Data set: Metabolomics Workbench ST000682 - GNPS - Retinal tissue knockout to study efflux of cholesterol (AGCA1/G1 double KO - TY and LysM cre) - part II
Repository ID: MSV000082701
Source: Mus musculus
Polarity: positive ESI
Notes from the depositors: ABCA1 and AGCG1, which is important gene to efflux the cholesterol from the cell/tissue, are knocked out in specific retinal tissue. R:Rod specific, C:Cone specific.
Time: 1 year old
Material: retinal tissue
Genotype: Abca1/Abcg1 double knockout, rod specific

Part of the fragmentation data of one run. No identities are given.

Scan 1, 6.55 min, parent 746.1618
strong (>30%): 734.568
medium (5-30%): 184.073 733.612

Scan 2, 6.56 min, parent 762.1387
strong (>30%): 184.073
medium (5-30%): 185.076 186.077 760.586
weak (<5%): 125.000 760.156 759.158

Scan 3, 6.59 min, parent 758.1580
strong (>30%): 184.073 609.526
medium (5-30%): 750.541
weak (<5%): 185.075 739.611

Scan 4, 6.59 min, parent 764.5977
strong (>30%): 764.595
medium (5-30%): 184.073 185.076 186.077 579.534
weak (<5%): 623.500 187.080 762.158 124.999

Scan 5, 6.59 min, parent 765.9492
strong (>30%): 763.596 184.073 579.533
medium (5-30%): 185.075 186.077 623.502 187.079 625.519

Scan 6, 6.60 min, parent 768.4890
strong (>30%): 764.597 627.531
medium (5-30%): 184.072 763.592 626.516 579.535 625.523 765.598
weak (<5%): 766.541 623.494

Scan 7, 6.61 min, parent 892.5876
strong (>30%): 810.602 834.601
medium (5-30%): 184.073 774.537 751.566
weak (<5%): 385.276

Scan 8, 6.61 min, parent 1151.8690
strong (>30%): 834.600 810.598
medium (5-30%): 892.642 751.564 184.073 892.579
weak (<5%): 774.544 761.584 782.558 760.583

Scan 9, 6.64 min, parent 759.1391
strong (>30%): 751.544 610.527
medium (5-30%): 184.074 388.294 387.289
weak (<5%): 609.521 364.261 185.076 362.274 361.276

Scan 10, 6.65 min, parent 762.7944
strong (>30%): 184.073 185.076
medium (5-30%): 186.078 760.160
weak (<5%): 125.000 759.615

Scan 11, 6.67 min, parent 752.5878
strong (>30%): 700.528 337.274 611.531 362.277 364.260
medium (5-30%): 388.292 363.280 391.280 361.274 551.502 559.504 389.297 390.278 392.282 387.289 692.521 365.264 366.268 610.528
weak (<5%): 734.539 485.287 460.283 266.284 486.287 609.526 750.149 279.268

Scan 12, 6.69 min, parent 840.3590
strong (>30%): 655.564 786.598
medium (5-30%): 833.581 834.596
weak (<5%): 832.578 184.073

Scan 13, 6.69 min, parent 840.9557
strong (>30%): 655.565
medium (5-30%): 786.600
weak (<5%): 656.572 834.585 833.583 832.586

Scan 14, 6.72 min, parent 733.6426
strong (>30%): 585.525 726.543 184.073
medium (5-30%): 337.275
weak (<5%): 390.279

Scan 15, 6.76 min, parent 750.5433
strong (>30%): 750.550
medium (5-30%): 361.274 745.621 390.277 609.525 184.073
weak (<5%): 387.288 710.591 484.284 579.531 728.586 364.259 185.076 732.534 604.540 548.544 520.506 203.178 748.160 264.268 269.226 464.312 292.299 186.077 305.283

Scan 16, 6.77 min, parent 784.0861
strong (>30%): 627.534 768.559 750.543
medium (5-30%): 361.271 184.073 609.525
weak (<5%): 390.278 745.611 579.545

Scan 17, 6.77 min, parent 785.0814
strong (>30%): 627.531 768.551 750.553
medium (5-30%): 184.074 361.273 390.281 745.618
weak (<5%): 609.512 732.532

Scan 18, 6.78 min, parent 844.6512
strong (>30%): 810.598 786.599 820.592 651.533 184.073 844.640
weak (<5%): 703.556 762.599 524.369 703.587

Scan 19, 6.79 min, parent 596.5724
strong (>30%): 59.063
weak (<5%): 103.505

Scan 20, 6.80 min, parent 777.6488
strong (>30%): 777.643 184.073 731.605
medium (5-30%): 719.576
weak (<5%): 636.543 388.292 387.288 596.580 362.277 361.273 596.560

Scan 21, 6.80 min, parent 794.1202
strong (>30%): 652.537 653.539
medium (5-30%): 651.534

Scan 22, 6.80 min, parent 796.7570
strong (>30%): 653.541 652.538 655.546
medium (5-30%): 794.561 651.533 654.543 793.551
weak (<5%): 627.526

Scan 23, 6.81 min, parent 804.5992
strong (>30%): 796.568 655.548 653.539
medium (5-30%): 652.532 654.545 794.556
weak (<5%): 627.535 804.603 651.530 793.568 184.075

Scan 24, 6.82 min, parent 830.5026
strong (>30%): 813.615
medium (5-30%): 184.073 830.500
weak (<5%): 185.077 787.460

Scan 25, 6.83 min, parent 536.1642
strong (>30%): 536.165 299.062 503.107
medium (5-30%): 519.139 415.036 281.051 344.977 359.030 149.045 167.056 239.094
weak (<5%): 223.062 147.067 283.028 225.043 326.969 341.019 221.085

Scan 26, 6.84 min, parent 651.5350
strong (>30%): 651.533
medium (5-30%): 536.166 299.062 503.106
weak (<5%): 519.133 415.034 344.975 359.027 167.056 283.031 239.094 341.305 649.458 267.268 225.042

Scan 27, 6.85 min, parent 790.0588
strong (>30%): 774.600
medium (5-30%): 184.073 649.514 605.545
weak (<5%): 734.568 747.492

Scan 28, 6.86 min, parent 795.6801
strong (>30%): 654.543
medium (5-30%): 652.536 653.540 790.538 774.598
weak (<5%): 184.073

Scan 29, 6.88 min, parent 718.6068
strong (>30%): 184.073 577.519
medium (5-30%): 653.548
weak (<5%): 716.288 478.327

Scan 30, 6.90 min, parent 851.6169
strong (>30%): 848.617 627.534
medium (5-30%): 851.623 184.073 818.584
weak (<5%): 750.544 677.553 341.305

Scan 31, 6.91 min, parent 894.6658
strong (>30%): 862.635
medium (5-30%): 753.582 836.615 184.073 848.620 627.538 851.627

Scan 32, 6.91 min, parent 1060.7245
strong (>30%): 862.631 894.606 753.579 836.611 1060.737
medium (5-30%): 848.621 184.074 627.529 851.614

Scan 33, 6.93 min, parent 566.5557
strong (>30%): 262.253 546.524 548.531
medium (5-30%): 280.263 263.256 250.253 564.534 528.512 264.259
weak (<5%): 530.519 516.514

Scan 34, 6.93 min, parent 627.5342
strong (>30%): 627.535 548.531 546.522 262.253
medium (5-30%): 263.256 341.304 566.542 264.261 564.540
weak (<5%): 530.521 528.518 280.263 250.255 281.270 251.258 516.515 282.273 203.180

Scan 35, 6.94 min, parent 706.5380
strong (>30%): 579.534 627.530 706.534
medium (5-30%): 565.520 694.535 548.532 546.519 341.306
weak (<5%): 361.276 262.252 566.544 385.278 184.074 263.258

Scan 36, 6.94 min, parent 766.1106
strong (>30%): 738.545 361.274
medium (5-30%): 378.275 579.534 627.537 597.525 707.499 706.542 565.521
weak (<5%): 548.532 484.283 694.539 293.284 625.513 546.528 203.180

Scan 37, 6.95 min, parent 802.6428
strong (>30%): 744.590 790.537
medium (5-30%): 649.517 184.073 790.622 734.570 776.594 747.489 627.530 413.306 605.548
weak (<5%): 390.274 661.555

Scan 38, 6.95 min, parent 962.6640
strong (>30%): 962.661 744.591 802.611 790.536
medium (5-30%): 184.073 790.628 413.305 649.515 734.567
weak (<5%): 627.533 747.495 390.280 776.601 661.555

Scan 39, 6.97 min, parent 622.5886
strong (>30%): 622.586 546.523 262.253 59.063
medium (5-30%): 280.264 528.512
weak (<5%): 250.252 449.336

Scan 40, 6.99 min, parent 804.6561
strong (>30%): 746.604 800.614
medium (5-30%): 184.073 804.649
weak (<5%): 800.538 663.570
